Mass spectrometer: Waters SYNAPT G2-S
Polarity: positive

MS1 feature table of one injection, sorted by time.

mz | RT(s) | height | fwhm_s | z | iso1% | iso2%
293.171 | 607 | 7.8e2 | 72 | - | - | -
385.233 | 607 | 6.2e2 | 28 | - | - | -
255.121 | 607 | 6.0e2 | 48 | - | - | -
289.151 | 607 | 5.6e2 | 36 | - | - | -
157.084 | 607 | 5.4e2 | 28 | - | - | -
139.087 | 607 | 4.3e2 | 96 | - | - | -
745.593 | 607 | 3.9e2 | 67 | - | - | -
221.162 | 607 | 3.3e2 | 51 | - | - | -
182.895 | 607 | 3.3e2 | 84 | - | - | -
174.103 | 607 | 3.2e2 | 35 | - | - | -
192.140 | 607 | 2.7e2 | 59 | - | - | -
259.150 | 607 | 2.6e2 | 67 | - | - | -
206.129 | 607 | 2.2e2 | 52 | - | - | -
148.112 | 607 | 2.2e2 | 84 | - | - | -
214.254 | 607 | 2.0e2 | 67 | - | - | -
327.179 | 607 | 1.9e2 | 72 | - | - | -
269.172 | 607 | 1.8e2 | 31 | - | - | -
362.925 | 610 | 2.0e3 | 88 | - | - | -
242.925 | 610 | 1.3e3 | 128 | - | - | -
301.162 | 610 | 9.2e2 | 170 | - | - | -
363.249 | 610 | 7.1e2 | 20 | - | - | -
216.127 | 610 | 6.7e2 | 24 | - | - | -
106.951 | 610 | 6.1e2 | 127 | - | - | -
161.018 | 610 | 4.6e2 | 69 | - | - | -
149.083 | 610 | 4.4e2 | 95 | - | - | -
259.117 | 610 | 4.2e2 | 91 | - | - | -
161.108 | 610 | 3.2e2 | 36 | - | - | -
164.143 | 610 | 3.2e2 | 59 | - | - | -
184.980 | 610 | 2.6e2 | 44 | - | - | -
195.111 | 610 | 1.8e2 | 48 | - | - | -
333.150 | 610 | 1.6e2 | 44 | - | - | -
471.364 | 615 | 1.9e3 | 20 | - | - | -
174.128 | 615 | 1.0e3 | 266 | - | - | -
158.097 | 615 | 9.5e2 | 222 | - | - | -
174.938 | 615 | 4.8e2 | 80 | - | - | -
299.110 | 615 | 3.6e2 | 52 | - | - | -
405.172 | 615 | 3.6e2 | 51 | - | - | -
262.113 | 615 | 3.6e2 | 39 | - | - | -
181.096 | 615 | 3.0e2 | 64 | - | - | -
262.134 | 615 | 2.8e2 | 60 | - | - | -
